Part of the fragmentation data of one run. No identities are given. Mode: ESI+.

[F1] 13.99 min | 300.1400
114.9393; 955 | 214.8727; 1124 | 218.1572; 3551 | 240.1806; 3196 | 241.2707; 1408 |
254.0888; 1542 | 265.3304; 1236 | 281.2272; 1494 | 283.1671; 9999 | 283.9570; 692

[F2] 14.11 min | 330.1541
145.0406; 3908 | 185.9935; 9537 | 207.0980; 6326 | 268.2339; 9648 | 269.2875; 3959 |
270.2153; 9999 | 271.1822; 3270 | 272.1226; 4559 | 312.2164; 7957 | 313.1760; 3587

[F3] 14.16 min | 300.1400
168.0463; 1332 | 198.9667; 1564 | 225.0182; 1919 | 240.0235; 2982 | 242.0692; 5082 |
243.1029; 1260 | 245.0867; 840 | 253.2873; 1104 | 282.2177; 9816 | 283.1667; 9999

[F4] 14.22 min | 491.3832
164.9203; 5656 | 174.1486; 9999 | 179.1115; 2886 | 220.1113; 2142 | 251.1326; 6845 |
252.1361; 7199 | 357.1475; 4414 | 371.1621; 8525 | 379.1226; 4143 | 435.1835; 2816

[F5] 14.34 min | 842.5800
757.2869; 5520 | 781.9291; 4351 | 782.6613; 2336 | 783.7839; 5111 | 784.8238; 2995 |
786.3636; 7167 | 798.2487; 2496 | 806.4502; 5617 | 824.5479; 9999 | 834.4762; 2237

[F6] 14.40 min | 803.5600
203.1350; 570 | 219.1566; 9999 | 220.1316; 8114 | 221.1181; 1867 | 561.1482; 367 |
729.4600; 435 | 730.4971; 1070 | 784.5035; 438 | 785.8449; 2859 | 786.5187; 5952

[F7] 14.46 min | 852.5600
552.2156; 1888 | 634.1929; 4602 | 639.5468; 1782 | 745.2410; 2256 | 765.5613; 5454 |
795.1522; 1554 | 796.5018; 2368 | 808.6275; 2098 | 834.4814; 9999 | 835.6703; 2186

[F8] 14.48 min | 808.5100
152.0066; 544 | 219.1741; 283 | 241.1562; 273 | 370.1734; 1085 | 371.1765; 1118 |
372.1793; 369 | 588.3407; 242 | 589.3439; 851 | 590.3469; 825 | 808.5137; 9999

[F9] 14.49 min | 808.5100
241.1352; 919 | 242.1512; 602 | 370.1677; 4451 | 371.1573; 4456 | 372.1731; 1401 |
588.4230; 3607 | 589.4053; 9999 | 590.3605; 7134

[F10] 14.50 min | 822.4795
300.1700; 1086 | 386.1487; 1580 | 518.3165; 3125 | 548.2750; 837 | 604.2645; 9999 |
604.8890; 443 | 722.7259; 296 | 766.4633; 7651 | 804.7014; 635 | 805.5934; 331

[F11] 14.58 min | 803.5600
203.1173; 712 | 204.1617; 603 | 219.1376; 9999 | 220.1399; 7738 | 221.1278; 2001 |
561.2216; 486 | 562.3080; 313 | 730.1758; 2046 | 784.8306; 604 | 786.3347; 7939

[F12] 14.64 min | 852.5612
283.3042; 6999 | 311.2433; 4064 | 766.9400; 4232 | 767.7933; 9999 | 793.3246; 7825 |
794.2065; 8077 | 795.2254; 8612 | 816.5580; 3900 | 834.4088; 6077 | 835.4762; 6761

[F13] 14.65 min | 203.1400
107.0434; 959 | 121.1059; 1269 | 129.1214; 798 | 133.0407; 957 | 143.0836; 9999 |
160.1462; 985 | 161.0368; 2658 | 162.0306; 2009 | 167.1186; 867 | 175.2253; 4609

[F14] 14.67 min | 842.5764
219.1889; 2534 | 367.4071; 2578 | 673.6565; 1688 | 757.2770; 2224 | 782.4700; 2317 |
784.7979; 2261 | 808.7003; 2673 | 823.8994; 1902 | 824.6946; 3520 | 842.5776; 9999

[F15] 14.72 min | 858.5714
283.2156; 2617 | 422.1609; 1705 | 640.2862; 6411 | 773.3686; 6558 | 798.4934; 3119 |
800.7214; 4552 | 822.4706; 4088 | 839.7923; 2126 | 840.6719; 5236 | 841.6680; 9999

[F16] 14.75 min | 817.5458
179.0573; 552 | 203.0416; 820 | 219.1368; 9999 | 235.1750; 350 | 520.0556; 546 |
576.1196; 615 | 632.2966; 932 | 688.2425; 2881 | 743.2293; 783 | 744.3502; 5493

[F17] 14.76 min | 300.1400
106.0733; 446 | 126.0876; 345 | 215.0707; 392 | 235.1902; 451 | 240.0950; 611 |
241.0335; 384 | 257.8875; 791 | 282.2738; 2096 | 283.1279; 2717 | 300.1364; 9999

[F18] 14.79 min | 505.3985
206.1781; 4357 | 207.0496; 1546 | 407.2892; 9999 | 408.3154; 2495 | 445.0974; 1432 |
447.1172; 1258 | 487.3936; 6157 | 488.2591; 4514 | 496.8617; 6557 | 497.5370; 1733

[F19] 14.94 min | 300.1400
135.0157; 332 | 240.0472; 770 | 241.0611; 594 | 241.9751; 513 | 245.2632; 627 |
258.2008; 275 | 271.8879; 334 | 282.1631; 1094 | 283.2710; 3056 | 300.1407; 9999

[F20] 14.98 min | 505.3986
206.1913; 5338 | 207.0925; 4346 | 386.1907; 2173 | 407.1952; 2267 | 445.2922; 2951 |
446.5146; 3144 | 486.4585; 2724 | 487.4173; 9999 | 488.3573; 8384 | 496.8519; 4586

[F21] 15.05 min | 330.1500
145.1042; 774 | 186.0578; 1208 | 258.0973; 140 | 330.1548; 9999

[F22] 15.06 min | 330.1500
145.1356; 3031 | 186.0725; 9999 | 207.1336; 1818 | 256.3028; 2155 | 258.0869; 1836 |
268.2880; 4482 | 269.3065; 3036 | 270.1999; 5986 | 312.2172; 3289 | 313.2372; 2001

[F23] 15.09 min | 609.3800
283.1441; 9999 | 284.1248; 2331 | 409.3067; 1284 | 419.2075; 3122 | 423.3624; 1305 |
475.3674; 3025 | 551.4362; 929 | 553.4443; 1069 | 591.1199; 1123 | 592.3005; 1061

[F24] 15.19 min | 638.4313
469.3588; 842 | 523.0758; 652 | 578.2078; 674 | 579.2261; 939 | 580.2848; 1996 |
581.2416; 2595 | 582.2761; 9999 | 602.4180; 710 | 621.4306; 1947 | 629.8740; 1537

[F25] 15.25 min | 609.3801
133.0857; 9999 | 177.1118; 3432 | 195.1230; 859 | 239.1496; 696 | 240.1092; 612 |
283.1750; 6376 | 284.1774; 956 | 363.1721; 1257 | 441.2628; 1072 | 572.5831; 677

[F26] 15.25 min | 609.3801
133.0929; 798 | 177.1476; 529 | 283.1741; 9999 | 284.2400; 855 | 395.3073; 853 |
409.3069; 3149 | 410.3792; 670 | 423.3899; 2344 | 424.3642; 543 | 592.4971; 778

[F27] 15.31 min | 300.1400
108.9619; 953 | 130.1523; 1164 | 179.1859; 1557 | 206.1275; 1298 | 240.2975; 5553 |
241.0129; 2875 | 243.0118; 1498 | 259.2353; 1023 | 282.2440; 6032 | 283.2421; 9999

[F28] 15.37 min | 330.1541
145.1484; 2177 | 186.1166; 9999 | 207.1760; 3620 | 258.1681; 2898 | 268.2548; 5721 |
270.2975; 7839 | 272.2210; 1782 | 311.3121; 2391 | 312.2658; 4725 | 313.1814; 2794

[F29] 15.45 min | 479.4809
109.1013; 6879 | 111.1071; 5663 | 123.0930; 7455 | 125.1161; 6020 | 137.0873; 5595 |
151.1380; 9999 | 165.1542; 5263 | 193.1928; 9687 | 443.4990; 7411 | 461.5165; 7055

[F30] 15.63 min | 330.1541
145.1278; 3805 | 186.0774; 9999 | 207.1773; 4917 | 256.3077; 2243 | 258.1888; 3168 |
272.0920; 3988 | 288.9901; 2243 | 311.2649; 3415 | 312.2122; 5870 | 313.2401; 2565

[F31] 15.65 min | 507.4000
195.1376; 8397 | 224.9638; 3339 | 252.9595; 3362 | 308.2943; 3191 | 321.2812; 3718 |
384.2903; 4996 | 447.1510; 3658 | 448.2808; 4986 | 464.4785; 5617 | 489.3029; 9999

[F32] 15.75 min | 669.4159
181.0257; 1702 | 313.1201; 2807 | 369.1820; 9999 | 499.2394; 8613 | 500.2422; 2382 |
555.3017; 5354 | 556.3034; 2153 | 557.2068; 4820 | 613.2664; 8339 | 614.2720; 2117

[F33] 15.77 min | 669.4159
369.2291; 687 | 557.1973; 536 | 584.9343; 330 | 609.2324; 418 | 611.3091; 3879 |
613.2360; 9999 | 625.7939; 331 | 633.2980; 384 | 651.3683; 685 | 652.4463; 721

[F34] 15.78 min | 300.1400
125.0285; 352 | 195.1862; 371 | 199.2059; 593 | 258.0459; 615 | 264.1790; 454 |
272.2940; 562 | 273.2328; 578 | 282.2729; 2595 | 283.2321; 1980 | 300.1385; 9999

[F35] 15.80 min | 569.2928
401.1066; 1882 | 457.1686; 9999 | 513.2311; 1481

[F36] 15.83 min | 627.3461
133.0854; 646 | 154.1054; 505 | 233.9938; 481 | 273.3173; 434 | 332.6913; 505 |
457.8002; 445 | 469.3275; 9999

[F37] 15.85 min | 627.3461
271.1435; 489 | 469.3588; 9999 | 542.5443; 532 | 567.3312; 1676 | 568.6890; 1053 |
569.4609; 1536 | 583.3657; 611 | 591.4041; 988 | 609.1874; 1182 | 610.3782; 1879

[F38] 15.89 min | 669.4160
295.3073; 715 | 369.2589; 964 | 469.4063; 517 | 557.2028; 1057 | 609.4986; 710 |
611.2723; 3076 | 613.1847; 9999 | 633.3480; 415 | 651.5432; 887 | 652.6093; 445

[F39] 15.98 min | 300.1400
108.0694; 1091 | 109.1257; 1360 | 182.0333; 897 | 201.1406; 2099 | 232.2871; 1185 |
240.1838; 2050 | 254.3022; 2224 | 259.1436; 1364 | 282.1261; 7122 | 283.1978; 9999

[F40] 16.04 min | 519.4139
379.3796; 2099 | 401.2148; 2393 | 402.9939; 2295 | 459.1599; 3885 | 460.2084; 2706 |
461.4574; 4097 | 477.1377; 2123 | 483.1917; 4337 | 501.4081; 9999 | 502.3127; 3042

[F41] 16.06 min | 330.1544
145.1633; 508 | 186.0434; 1494 | 187.2026; 286 | 207.1658; 851 | 237.1695; 272 |
258.0995; 249 | 311.2557; 417 | 312.2283; 1583 | 313.2105; 603 | 330.1515; 9999

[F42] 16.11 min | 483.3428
329.1758; 9999 | 330.2355; 2441 | 343.1669; 8108 | 423.1330; 5182 | 424.1917; 2545 |
425.0611; 2075 | 441.1889; 1812 | 465.3339; 6471 | 466.3544; 6342 | 474.6861; 2362

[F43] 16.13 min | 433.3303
127.1580; 7021 | 141.0908; 7309 | 148.9519; 2751 | 275.0680; 9989 | 289.0548; 9999 |
293.1210; 2986 | 307.1436; 2274 | 321.0361; 633 | 415.3259; 1026 | 416.2295; 1061

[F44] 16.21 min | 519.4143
253.3201; 1785 | 445.4356; 2473 | 459.2739; 3016 | 461.1147; 3570 | 462.1250; 2892 |
475.3307; 2419 | 476.4937; 3057 | 483.2920; 2257 | 501.4915; 9999 | 502.4256; 5554

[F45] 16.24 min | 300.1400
239.2047; 2453 | 239.9228; 2807 | 240.9560; 1603 | 244.0568; 2132 | 245.1597; 1295 |
252.0192; 1326 | 258.7989; 3399 | 264.2622; 1410 | 282.2010; 8282 | 283.1598; 9999

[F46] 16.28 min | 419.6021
100.1118; 9999 | 119.1288; 1033

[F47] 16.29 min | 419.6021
100.1304; 9999 | 119.1217; 483 | 127.0949; 945 | 149.0600; 556 | 275.1860; 1436 |
293.1809; 415 | 347.1917; 1906 | 401.3175; 296

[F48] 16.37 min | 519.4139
401.1608; 975 | 433.8936; 2330 | 434.9300; 1214 | 459.2775; 2949 | 460.3151; 1784 |
461.2368; 2439 | 483.0567; 1947 | 501.2960; 9999 | 502.3098; 3322 | 510.8680; 1286

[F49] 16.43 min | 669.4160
176.9009; 263 | 369.1469; 350 | 555.3447; 213 | 557.1729; 468 | 571.5117; 510 |
583.6105; 302 | 611.3015; 9999 | 613.1660; 3203 | 641.2228; 205 | 669.4146; 2617

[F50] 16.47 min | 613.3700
444.1801; 759 | 445.1833; 983 | 499.2389; 496 | 500.2429; 4536 | 501.2456; 9999 |
556.3052; 511 | 557.3083; 2573

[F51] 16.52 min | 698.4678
453.3834; 249 | 481.6692; 201 | 536.5408; 261 | 611.4344; 9999 | 612.8436; 561 |
638.6930; 348 | 662.7692; 224 | 680.6459; 576 | 681.6897; 597 | 686.1495; 235

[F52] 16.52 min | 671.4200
586.1431; 904 | 611.3063; 2222 | 612.3773; 9999 | 613.4077; 2849 | 614.5225; 438 |
615.3482; 609 | 635.0549; 568 | 652.8679; 653 | 653.5884; 662 | 654.5815; 655

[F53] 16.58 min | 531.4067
111.0913; 865 | 122.9583; 201 | 125.0734; 247 | 167.1426; 453 | 185.1666; 342 |
273.1420; 4282 | 291.1615; 2988 | 345.2032; 9999 | 513.3268; 5078

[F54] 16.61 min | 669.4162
311.3306; 646 | 369.2063; 891 | 553.7707; 711 | 557.3023; 1344 | 571.4661; 846 |
609.1930; 899 | 611.3687; 8451 | 613.3652; 9999 | 624.5219; 828 | 651.4926; 1473

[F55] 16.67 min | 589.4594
469.3731; 3117 | 503.8917; 823 | 504.9865; 1021 | 528.9987; 2118 | 529.9874; 1310 |
531.2853; 9999 | 553.4049; 756 | 570.4001; 1183 | 571.4193; 3166 | 572.4005; 887

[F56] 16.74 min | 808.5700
184.0167; 1575 | 537.2505; 1605 | 606.3650; 481 | 620.6370; 574 | 621.4102; 2868 |
648.5320; 1494 | 649.4794; 5263 | 650.3888; 9999 | 666.3764; 2214 | 762.5157; 1024

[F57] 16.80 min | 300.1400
199.0197; 472 | 221.2024; 378 | 240.2134; 733 | 242.1326; 1001 | 254.1862; 448 |
256.1996; 1078 | 282.2518; 2671 | 283.2738; 3215 | 284.8549; 434 | 300.1405; 9999

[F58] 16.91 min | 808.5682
184.0013; 3488 | 537.3333; 1661 | 621.3777; 2168 | 634.4177; 1758 | 649.4527; 9999 |
650.4124; 8295 | 666.3844; 1534 | 678.4435; 5146 | 694.4464; 2551 | 762.6046; 2646

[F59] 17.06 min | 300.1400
154.1585; 1715 | 156.1500; 2195 | 228.2547; 1778 | 241.2148; 1859 | 253.1664; 3165 |
254.1747; 3359 | 264.1740; 2851 | 265.1607; 3547 | 282.1952; 9999 | 283.0428; 9224

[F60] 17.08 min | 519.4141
311.3842; 1348 | 400.9992; 1945 | 433.9370; 1299 | 459.0452; 4102 | 460.2446; 1994 |
461.1277; 3599 | 483.1827; 1634 | 484.0638; 1346 | 501.4256; 9999 | 502.5771; 2182

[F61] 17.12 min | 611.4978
349.1340; 320 | 405.1973; 758 | 443.1766; 547 | 499.2387; 5502 | 555.3015; 9999

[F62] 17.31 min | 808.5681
184.0362; 5019 | 222.0437; 1295 | 537.3326; 4834 | 606.3689; 1520 | 620.5138; 1378 |
621.3947; 7983 | 649.4590; 2712 | 650.4217; 9999 | 666.4188; 5781 | 762.5581; 3681

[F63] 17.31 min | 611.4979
150.1069; 221 | 443.1760; 1239 | 464.9364; 216 | 499.2386; 9999 | 555.3018; 3025

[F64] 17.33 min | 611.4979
355.8951; 360 | 499.2664; 1014 | 553.2617; 283 | 555.3090; 9999 | 556.0785; 399 |
593.4823; 327 | 594.4815; 272

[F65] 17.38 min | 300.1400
168.0934; 888 | 225.1975; 2431 | 240.2215; 3191 | 241.0231; 1226 | 244.0657; 1123 |
245.0995; 1230 | 254.2247; 1686 | 258.1444; 822 | 282.0161; 3633 | 283.2386; 9999

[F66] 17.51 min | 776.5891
146.9810; 622 | 184.0726; 1972 | 233.8888; 401 | 260.0315; 563 | 277.9641; 491 |
284.0794; 432 | 406.8751; 414 | 448.2817; 9999 | 492.3432; 4187 | 657.6533; 442

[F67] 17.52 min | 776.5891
448.3265; 9999 | 492.4364; 3418 | 506.2704; 724 | 716.4727; 384 | 717.5707; 709 |
718.6530; 1476 | 740.6680; 2690 | 741.6619; 1720 | 758.5363; 823 | 759.5956; 2863

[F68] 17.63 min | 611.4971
355.0698; 250 | 356.0730; 281 | 443.1764; 1184 | 499.2386; 9999 | 555.3024; 2359

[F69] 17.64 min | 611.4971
355.1096; 224 | 356.1164; 209 | 499.2402; 1168 | 526.9446; 505 | 553.2498; 278 |
555.3037; 9999 | 556.1628; 237 | 593.2773; 537 | 594.2165; 401

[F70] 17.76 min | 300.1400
138.9206; 1331 | 170.0602; 994 | 170.9934; 2726 | 179.1896; 1436 | 237.9128; 731 |
240.9432; 2598 | 241.8277; 879 | 258.0965; 1128 | 264.2287; 740 | 283.2324; 9999

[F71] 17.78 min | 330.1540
145.1501; 2414 | 186.0679; 9999 | 207.1754; 5312 | 258.1347; 3266 | 268.2837; 6857 |
270.2424; 7969 | 272.1087; 2775 | 311.2394; 2710 | 312.2831; 3344 | 313.2274; 2109

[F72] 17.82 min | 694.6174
133.0858; 9999 | 177.1119; 2981 | 195.1225; 300 | 221.1382; 421 | 239.1489; 615 |
283.1748; 759 | 327.2010; 3706

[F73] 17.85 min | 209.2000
149.0025; 9999 | 166.9789; 4021 | 182.2318; 2461 | 190.1322; 555 | 191.1142; 8158

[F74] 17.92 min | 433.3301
85.1112; 4289 | 99.0900; 2174 | 127.1093; 7714 | 141.0914; 7753 | 148.9902; 2407 |
275.1112; 9999 | 289.1519; 8783 | 293.1133; 3073 | 307.1835; 2651 | 416.3065; 1332

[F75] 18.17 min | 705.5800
124.9995; 204 | 184.0731; 9999 | 185.0766; 2639 | 186.0773; 1131

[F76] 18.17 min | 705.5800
184.0875; 9999 | 185.0539; 2866 | 186.0239; 1084 | 686.5126; 334 | 687.5457; 1365

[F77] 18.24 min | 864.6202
550.3887; 3776 | 725.6393; 2315 | 726.7000; 3198 | 779.5671; 9999 | 804.5275; 5937 |
805.6136; 2285 | 806.5730; 8539 | 826.6473; 4880 | 828.5456; 2756 | 846.7225; 2178

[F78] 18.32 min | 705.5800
184.0731; 9999 | 185.0767; 2759 | 186.0774; 1157

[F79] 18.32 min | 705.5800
184.0347; 9999 | 184.9937; 2793 | 186.0238; 1089 | 686.5649; 385 | 687.4909; 1159

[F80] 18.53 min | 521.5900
189.0959; 969 | 190.1021; 1389 | 221.1221; 2966 | 222.1282; 9999 | 521.5959; 810

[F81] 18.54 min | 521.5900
189.0880; 818 | 190.0878; 1612 | 221.1540; 3098 | 222.1141; 9999 | 223.1157; 221

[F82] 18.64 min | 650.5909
133.0857; 9999 | 151.0963; 240 | 177.1118; 3171 | 195.1224; 883 | 221.1380; 206 |
239.1486; 1092 | 283.1747; 6918

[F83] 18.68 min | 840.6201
146.9816; 6176 | 184.0723; 1527 | 478.3301; 4067 | 526.3290; 9999 | 550.4902; 1311 |
572.4716; 4484 | 597.4868; 1806 | 696.4636; 3361 | 721.4786; 1239 | 755.5363; 1888

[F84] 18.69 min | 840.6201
478.3245; 1692 | 526.3132; 4990 | 657.4689; 408 | 755.5694; 9999 | 780.5950; 3820 |
781.4676; 1140 | 782.6577; 4636 | 804.7177; 1837 | 805.6676; 825 | 822.7095; 682

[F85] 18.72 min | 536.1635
147.0656; 1991 | 149.0448; 3361 | 221.0842; 1213 | 223.0635; 908 | 281.0510; 9999 |
299.0617; 4113 | 326.9658; 1413 | 341.0176; 1543 | 344.9763; 947 | 415.0366; 4028

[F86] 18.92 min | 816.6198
146.9814; 1145 | 184.0730; 4897 | 262.2530; 2455 | 277.9655; 684 | 443.2565; 844 |
474.9167; 583 | 478.3283; 3896 | 502.3282; 9999 | 597.4766; 929 | 798.5795; 1005

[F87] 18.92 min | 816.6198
478.3112; 3542 | 502.4087; 9999 | 636.5919; 2573 | 654.6217; 1308 | 757.6976; 2392 |
758.5596; 8754 | 780.5408; 3418 | 781.6551; 2342 | 798.5837; 1415 | 799.6065; 3571

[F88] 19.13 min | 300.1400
168.1528; 353 | 171.0318; 435 | 199.0815; 417 | 239.9565; 937 | 259.0353; 613 |
264.0570; 330 | 265.2141; 310 | 282.0699; 1456 | 283.2438; 3222 | 300.1407; 9999

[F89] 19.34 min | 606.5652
133.0370; 467 | 239.0990; 9999 | 407.3174; 1614 | 421.2832; 1661

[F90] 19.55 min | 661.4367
493.2502; 2392 | 549.3124; 8251 | 605.3751; 9999 | 661.4381; 4843

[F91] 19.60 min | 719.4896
184.0174; 9999 | 185.0333; 781 | 660.8823; 340 | 661.6197; 254 | 701.5186; 910 |
702.4510; 215

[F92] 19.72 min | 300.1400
138.0647; 2002 | 182.1513; 2161 | 199.0310; 1205 | 210.2528; 1215 | 226.2331; 1490 |
240.1062; 1276 | 241.0413; 3475 | 245.1972; 1465 | 282.2746; 9999 | 283.1941; 7467

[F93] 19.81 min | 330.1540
145.1433; 3915 | 186.0408; 9999 | 207.1456; 5177 | 256.2982; 2285 | 258.1844; 2355 |
269.1209; 3055 | 270.1912; 9630 | 272.1442; 2836 | 311.2720; 5759 | 312.1775; 7873

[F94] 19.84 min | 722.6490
133.0858; 9999 | 177.1120; 2907 | 195.1226; 304 | 221.1382; 397 | 239.1489; 615 |
283.1748; 760 | 327.2010; 3484

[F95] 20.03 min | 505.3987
193.1290; 1189 | 307.0527; 1084 | 320.3945; 1484 | 371.3164; 1088 | 445.3488; 1643 |
447.0473; 2585 | 448.0303; 1317 | 487.4005; 8456 | 488.2261; 4770 | 496.8958; 9999

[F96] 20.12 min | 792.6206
104.1067; 2231 | 124.9998; 382 | 184.0731; 9999 | 252.2689; 395 | 262.2527; 3352 |
264.2682; 3835 | 282.2783; 373 | 478.3290; 4751 | 479.3304; 469 | 774.5802; 445

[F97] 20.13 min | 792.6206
184.0396; 2456 | 264.2338; 2447 | 478.3857; 9672 | 612.6329; 9999 | 630.6890; 3403 |
651.6297; 6049 | 663.9586; 2467 | 734.7042; 6586 | 756.5485; 2268 | 774.6302; 8813

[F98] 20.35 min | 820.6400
184.0874; 2707 | 283.2585; 460 | 478.3981; 310 | 504.4208; 787 | 651.6356; 741 |
761.5339; 1902 | 762.6191; 9501 | 782.6046; 9999 | 783.5894; 2705 | 803.7137; 446

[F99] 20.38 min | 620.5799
133.0858; 8871 | 151.0964; 1059 | 177.1120; 1789 | 195.1225; 1067 | 239.1488; 9999

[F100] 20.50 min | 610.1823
147.0655; 727 | 149.0447; 1169 | 221.0841; 3413 | 266.9987; 1680 | 281.0509; 2488 |
285.0093; 1677 | 299.0614; 914 | 355.0697; 9999 | 400.9842; 1689 | 415.0365; 984

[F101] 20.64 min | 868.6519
146.9817; 9999 | 504.3433; 1597 | 506.3593; 2696 | 526.3293; 6779 | 603.5357; 3083 |
625.5154; 6824 | 627.5235; 2076 | 749.5087; 4141 | 751.5121; 1642 | 808.5806; 2527

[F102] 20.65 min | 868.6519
506.4294; 447 | 526.4004; 1753 | 783.5994; 2352 | 808.6151; 6825 | 809.6567; 1127 |
810.6090; 4318 | 816.7242; 294 | 832.5820; 545 | 850.9086; 297 | 868.6487; 9999

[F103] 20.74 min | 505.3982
181.0228; 3420 | 201.1348; 3122 | 209.0343; 3327 | 247.9089; 2917 | 354.7812; 3571 |
388.9612; 3510 | 419.3242; 3232 | 447.2904; 9999 | 482.9030; 3342

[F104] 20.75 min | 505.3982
235.1790; 1607 | 445.8865; 1893 | 447.2185; 7772 | 448.3969; 1547 | 449.4445; 2152 |
470.4384; 1307 | 486.8564; 1889 | 487.5069; 9999 | 488.5111; 3754 | 497.1637; 9950

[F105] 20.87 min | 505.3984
90.9992; 2828 | 104.0232; 2634 | 183.0163; 2671 | 196.9796; 2611 | 215.9323; 2406 |
243.1566; 2643 | 271.3265; 2716 | 391.8640; 2542 | 419.6589; 2521 | 447.2840; 9999

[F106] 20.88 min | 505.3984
371.0443; 1622 | 412.7897; 1843 | 445.0622; 2746 | 446.2839; 1718 | 447.3008; 8395 |
460.9006; 1510 | 486.5912; 1455 | 487.4967; 9167 | 488.4040; 4785 | 496.9021; 9999

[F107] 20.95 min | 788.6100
184.0001; 9999 | 185.0038; 2359 | 186.0995; 892 | 712.5949; 203 | 729.4500; 383 |
730.5789; 323 | 770.7469; 278

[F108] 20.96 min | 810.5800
184.0544; 4746 | 496.2767; 395 | 504.3418; 847 | 522.3031; 9999 | 627.5363; 454 |
750.5532; 1449 | 751.5311; 3120 | 778.5165; 5956 | 792.6102; 388 | 810.5726; 666

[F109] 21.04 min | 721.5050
283.0111; 6861 | 521.5017; 3099 | 563.7795; 4921 | 602.1106; 7734 | 618.5966; 3600 |
639.3714; 5416 | 644.3411; 5159 | 663.5471; 9999 | 704.5179; 3519 | 712.3814; 4417

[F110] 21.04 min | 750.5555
124.9998; 262 | 184.0732; 9999 | 185.0767; 2600 | 186.0773; 1115

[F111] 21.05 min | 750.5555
184.0474; 9999 | 185.0152; 2648 | 186.2076; 606 | 625.5522; 1048 | 626.6009; 1226 |
663.4175; 2439 | 664.4657; 719 | 691.6726; 442 | 692.6382; 394 | 707.7098; 395

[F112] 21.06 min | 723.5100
255.2756; 333 | 599.5173; 1824 | 607.3885; 493 | 608.4126; 1089 | 663.4305; 6547 |
664.4577; 9999 | 665.2886; 828 | 687.5629; 2036 | 705.4541; 2359 | 706.4594; 3132

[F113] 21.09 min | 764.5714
102.1275; 9999 | 184.0733; 212

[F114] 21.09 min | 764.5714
184.0889; 1923 | 283.2069; 1272 | 493.4061; 1622 | 500.5256; 1436 | 663.4451; 9999 |
692.8703; 1728 | 706.3475; 1277 | 746.2917; 7361 | 747.4689; 7564 | 748.4830; 2293

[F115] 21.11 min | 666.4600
440.2028; 517 | 441.2092; 1267 | 442.2130; 918 | 496.2678; 2715 | 497.2713; 9198 |
498.2745; 9999 | 553.3344; 4912 | 554.3373; 9032 | 609.3986; 704 | 610.3996; 3242

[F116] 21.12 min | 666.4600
553.3205; 745 | 554.3050; 1112 | 608.5354; 341 | 609.4315; 3039 | 610.3375; 9999

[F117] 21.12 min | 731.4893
184.0731; 9999 | 281.2468; 2876 | 282.2504; 815 | 283.2629; 2671 | 284.2668; 1252 |
495.2646; 5937 | 551.3273; 9506 | 607.3900; 6640 | 663.4541; 1229 | 731.4952; 3569

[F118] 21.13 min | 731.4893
184.0376; 892 | 255.2991; 263 | 281.2130; 826 | 282.2386; 266 | 283.2242; 729 |
284.2546; 399 | 309.3179; 393 | 663.3884; 9999 | 664.0640; 316 | 713.6385; 519

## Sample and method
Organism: Homo sapiens
Mass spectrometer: LTQ Velos ETD
Preparation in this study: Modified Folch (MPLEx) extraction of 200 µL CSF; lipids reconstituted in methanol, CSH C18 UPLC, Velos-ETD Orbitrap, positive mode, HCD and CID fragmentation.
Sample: clinical group: reference population (no known metabolic disease); method: lipidomics LC-MS/MS positive mode; material: cerebrospinal fluid
Title: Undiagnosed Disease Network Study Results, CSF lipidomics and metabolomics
